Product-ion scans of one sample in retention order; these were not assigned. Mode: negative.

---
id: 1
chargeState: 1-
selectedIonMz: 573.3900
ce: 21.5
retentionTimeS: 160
mz: [57.042,70.058,242.080,266.324,288.293,513.369]
intensity: [6,2,2,2,96,100]

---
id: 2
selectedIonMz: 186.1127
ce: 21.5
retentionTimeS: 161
mz: [79.072,97.065,99.924,125.096,139.888,141.904,142.897,158.892,186.113]
intensity: [3,2,3,64,3,4,7,5,100]

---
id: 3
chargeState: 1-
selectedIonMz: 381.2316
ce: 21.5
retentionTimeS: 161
mz: [60.066,108.123,210.946,381.232]
intensity: [1,1,1,100]

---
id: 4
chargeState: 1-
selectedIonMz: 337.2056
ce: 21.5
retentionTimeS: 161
mz: [69.814,246.824,337.205]
intensity: [4,1,100]

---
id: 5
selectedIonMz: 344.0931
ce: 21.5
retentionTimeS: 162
mz: [50.904,53.030,55.033,87.964,91.930,98.003,99.924,115.919,116.927,136.042,144.923,148.917,149.936,193.926,209.867,210.864,256.063,299.095]
intensity: [10,10,10,9,11,9,64,48,11,8,49,19,64,47,17,9,10,100]

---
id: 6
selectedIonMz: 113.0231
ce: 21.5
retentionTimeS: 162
mz: [68.994]
intensity: [100]

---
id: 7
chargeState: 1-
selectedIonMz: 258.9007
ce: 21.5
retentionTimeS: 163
mz: [70.320,99.924,200.858]
intensity: [3,5,100]

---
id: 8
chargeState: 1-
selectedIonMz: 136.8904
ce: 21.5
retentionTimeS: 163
mz: [70.906,93.033,104.881,128.843,136.890]
intensity: [1,8,1,1,100]

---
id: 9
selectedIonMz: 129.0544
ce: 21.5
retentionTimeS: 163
mz: [84.937,84.984,85.028,87.034,99.924,129.054]
intensity: [25,46,48,16,100,38]

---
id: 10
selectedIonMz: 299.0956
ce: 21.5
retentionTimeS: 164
mz: [50.072,69.961,69.965,75.007,87.866,90.922,99.925,116.927,127.958,224.863,240.825,299.096]
intensity: [2,8,17,2,2,3,3,18,2,2,3,100]

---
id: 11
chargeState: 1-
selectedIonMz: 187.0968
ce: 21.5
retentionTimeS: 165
mz: [69.038,98.938,99.924,113.925,115.919,116.927,125.096,126.100,143.898,158.892,159.893,187.097]
intensity: [2,3,2,6,3,3,48,3,5,5,7,100]

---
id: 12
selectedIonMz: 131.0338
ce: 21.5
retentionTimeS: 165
mz: [68.010,69.092,85.064,87.044,98.938,99.924,113.925,131.033]
intensity: [4,4,7,25,8,36,100,8]

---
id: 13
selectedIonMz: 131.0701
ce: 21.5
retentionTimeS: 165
mz: [59.012,71.053,71.057,85.064,87.044,98.938,99.924,113.925,127.004,131.070]
intensity: [7,5,14,12,21,8,38,100,4,17]

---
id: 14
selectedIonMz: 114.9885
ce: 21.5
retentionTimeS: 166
mz: [68.994,97.930,98.102,99.892,99.924]
intensity: [5,9,1,1,100]

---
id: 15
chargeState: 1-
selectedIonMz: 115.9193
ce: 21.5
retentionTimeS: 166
mz: [99.924,115.919]
intensity: [11,100]

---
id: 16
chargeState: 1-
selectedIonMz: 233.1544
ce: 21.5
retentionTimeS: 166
mz: [57.033,59.081,71.090,71.094,83.049,99.007,111.007,129.018,159.065,160.017,165.194,188.942,233.154]
intensity: [1,1,2,1,2,1,1,1,1,1,1,1,100]

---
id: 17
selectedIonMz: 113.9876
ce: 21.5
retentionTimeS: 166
mz: [53.013,68.994,69.998,70.022,97.930,113.988]
intensity: [5,100,88,49,79,18]

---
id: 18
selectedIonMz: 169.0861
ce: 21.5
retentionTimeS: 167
mz: [65.990,70.028,71.049,84.027,97.064,119.005,125.096,134.894,169.086]
intensity: [3,36,4,3,3,4,100,5,46]

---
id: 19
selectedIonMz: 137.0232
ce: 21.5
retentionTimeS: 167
mz: [93.033,137.023]
intensity: [98,100]

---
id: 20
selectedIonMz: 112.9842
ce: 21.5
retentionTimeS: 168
mz: [68.994,71.058,112.984]
intensity: [100,1,10]

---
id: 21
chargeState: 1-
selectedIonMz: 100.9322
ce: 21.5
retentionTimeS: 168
mz: [99.924,100.897,100.902,100.925,100.932,100.966]
intensity: [29,1,1,27,100,1]

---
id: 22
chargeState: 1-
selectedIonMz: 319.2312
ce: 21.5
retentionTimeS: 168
mz: [70.209,79.957,319.231]
intensity: [1,1,100]

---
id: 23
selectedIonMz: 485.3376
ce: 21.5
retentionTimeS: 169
mz: [209.263,214.048,238.895,264.000,288.293,288.318,337.206,355.121,485.338]
intensity: [2,5,3,3,100,2,4,2,37]

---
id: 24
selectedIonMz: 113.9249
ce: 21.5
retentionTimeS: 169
mz: [54.007,68.994,69.998,97.930,113.925]
intensity: [1,17,14,12,100]

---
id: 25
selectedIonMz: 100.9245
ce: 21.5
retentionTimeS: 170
mz: [70.880,70.884,83.929,100.925]
intensity: [6,2,2,100]

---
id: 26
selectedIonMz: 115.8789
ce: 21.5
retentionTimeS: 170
mz: [99.924,115.881]
intensity: [100,5]

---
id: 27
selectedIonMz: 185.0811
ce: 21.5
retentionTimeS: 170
mz: [99.924,123.080,125.096,127.888,138.889,140.899,141.091,141.903,152.950,156.894,185.081]
intensity: [20,12,29,9,13,25,100,15,7,36,77]

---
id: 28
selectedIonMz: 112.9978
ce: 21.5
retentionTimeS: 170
mz: [68.994]
intensity: [100]

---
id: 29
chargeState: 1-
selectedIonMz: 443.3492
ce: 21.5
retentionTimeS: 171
mz: [75.007,102.055,123.971,199.850,339.339,342.219,397.345,399.358,443.347]
intensity: [7,100,2,4,5,3,3,8,5]

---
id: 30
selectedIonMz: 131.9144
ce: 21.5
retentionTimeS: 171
mz: [69.031,69.035,99.924,100.932,115.919,116.927]
intensity: [9,7,9,6,100,1]

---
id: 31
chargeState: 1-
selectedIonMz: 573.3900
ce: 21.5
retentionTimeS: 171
mz: [57.042,59.945,71.049,242.079,288.260,288.293,509.441,513.369,513.449]
intensity: [5,1,1,3,2,74,1,100,2]

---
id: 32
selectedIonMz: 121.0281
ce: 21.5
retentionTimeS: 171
mz: [94.028,121.028]
intensity: [3,100]

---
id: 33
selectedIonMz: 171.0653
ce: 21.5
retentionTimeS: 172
mz: [109.065,113.925,114.932,127.075,127.111,171.065]
intensity: [11,10,14,100,17,48]

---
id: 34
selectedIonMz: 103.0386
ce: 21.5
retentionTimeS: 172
mz: [57.033,99.924,100.925,103.039]
intensity: [56,25,100,49]

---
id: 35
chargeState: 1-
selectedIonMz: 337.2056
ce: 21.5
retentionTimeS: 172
mz: [69.814,246.823,337.205]
intensity: [2,1,100]

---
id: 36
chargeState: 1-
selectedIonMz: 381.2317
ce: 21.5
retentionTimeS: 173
mz: [70.341,381.232]
intensity: [4,100]

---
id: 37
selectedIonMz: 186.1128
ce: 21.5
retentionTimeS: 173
mz: [99.924,125.096,132.985,139.887,141.904,142.897,158.892,169.085,186.113]
intensity: [3,67,2,3,3,4,5,3,100]

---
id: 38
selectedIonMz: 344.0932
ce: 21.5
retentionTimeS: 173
mz: [91.930,99.924,100.932,112.930,115.919,144.922,148.917,149.936,188.796,192.775,193.926,209.867,241.164,258.905,290.049,299.095]
intensity: [14,58,22,9,37,40,19,48,9,10,50,36,10,11,10,100]

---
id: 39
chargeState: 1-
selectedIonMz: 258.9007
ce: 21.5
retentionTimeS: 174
mz: [99.924,200.858]
intensity: [5,100]

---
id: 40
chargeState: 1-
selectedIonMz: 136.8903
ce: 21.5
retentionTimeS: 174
mz: [57.992,87.910,93.033,136.890]
intensity: [1,1,7,100]

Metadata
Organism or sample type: Solanum lycopersicum
Acquired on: Thermo Q Exactive Plus Orbitrap
Sample: method: C30 reversed phase, negative mode; treatment: hypoxia (48 h waterlogging); strain: Moneymaker; extract: isopropanol/chloroform/methanol lipid extraction; material: roots; chromatography: Reversed phase; Thermo Accucore C30 (150 x 2.1mm,2.6um)
Title: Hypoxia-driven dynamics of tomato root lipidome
